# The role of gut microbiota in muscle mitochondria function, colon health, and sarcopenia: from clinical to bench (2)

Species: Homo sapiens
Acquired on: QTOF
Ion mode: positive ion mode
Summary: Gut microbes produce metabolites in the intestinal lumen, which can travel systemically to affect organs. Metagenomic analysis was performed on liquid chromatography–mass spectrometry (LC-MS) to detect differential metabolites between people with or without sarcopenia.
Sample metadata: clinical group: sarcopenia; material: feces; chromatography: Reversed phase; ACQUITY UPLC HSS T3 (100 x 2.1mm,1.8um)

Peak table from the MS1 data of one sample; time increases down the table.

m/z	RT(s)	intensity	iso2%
157.974	403	2.5e2	-
441.283	404	2.6e2	-
321.168	404	5.8e2	-
489.281	404	3.3e2	-
390.300	405	7.4e2	-
385.378	405	6.5e2	-
256.262	405	4.2e2	-
221.153	405	3.2e2	-
498.259	406	6.9e2	-
328.248	407	8.5e2	-
411.177	407	3.0e2	-
443.242	407	1.1e3	-
316.285	408	3.0e2	-
421.256	409	4.7e2	-
239.163	409	3.2e2	-
251.200	409	2.7e2	-
130.159	409	4.0e2	-
369.224	410	4.2e2	-
293.172	410	3.2e2	-
545.345	410	3.0e2	-
347.182	411	3.6e2	-
367.208	411	2.8e2	-
489.282	411	2.3e2	-
109.065	412	3.2e2	-
97.065	412	3.5e2	-
333.203	413	1.0e3	-
377.232	413	3.5e2	-
157.974	413	3.2e2	-
277.178	414	5.0e2	-
301.178	415	4.2e2	-
335.183	415	3.1e2	-
385.378	415	1.3e3	-
89.060	416	3.6e2	-
286.180	416	7.8e2	-
240.987	416	3.3e2	-
107.967	417	3.2e2	-
280.263	418	5.0e2	-
267.195	418	4.0e2	-
298.274	419	1.1e3	-
410.326	419	9.3e2	-
130.065	419	7.2e2	-
283.189	419	2.9e2	-
148.076	419	1.3e3	-
279.150	419	1.1e3	-
277.134	419	5.5e2	-
104.993	419	4.8e2	-
286.274	419	3.5e2	-
337.235	420	3.7e2	-
403.139	421	6.2e2	-
289.191	421	4.5e2	-
275.200	422	3.2e2	-
465.283	423	2.9e2	-
489.281	423	2.8e2	-
469.316	423	2.6e2	-
479.335	423	5.2e2	-
364.269	423	4.4e2	-
255.195	423	4.3e2	-
493.313	424	4.9e2	-
511.202	424	4.3e2	-
477.320	424	3.2e2	-
517.219	424	2.9e2	-
109.101	424	4.0e2	-
221.153	424	4.0e2	-
495.330	424	3.7e2	-
463.266	424	3.3e2	-
521.345	424	3.2e2	-
237.148	424	2.7e2	-
357.278	425	5.9e2	-
407.278	425	3.5e2	-
563.354	425	2.8e2	-
280.263	426	1.1e3	-
189.091	426	9.6e2	-
321.168	426	7.0e2	-
383.363	426	5.3e2	-
249.148	426	8.9e2	-
595.347	427	9.1e2	-
311.221	427	6.7e2	-
621.328	428	3.5e2	-
407.327	428	5.9e2	-
470.383	428	4.9e2	-
447.318	428	4.4e2	-
293.210	429	1.1e3	-
351.214	429	1.1e3	-
451.162	429	8.0e2	-
473.144	429	3.7e2	-
346.258	429	9.1e2	-
296.229	430	2.6e2	-
571.254	431	8.1e2	-
537.285	431	3.0e2	-
535.322	431	4.4e2	-
369.224	431	3.9e2	-
253.216	432	6.2e2	-
491.297	432	5.9e2	-
429.239	433	7.9e2	-
409.256	433	3.4e2	-
449.288	433	3.3e2	-
373.274	433	1.3e3	-
325.274	434	6.0e2	-
447.271	434	5.6e2	-
355.263	434	4.3e2	-
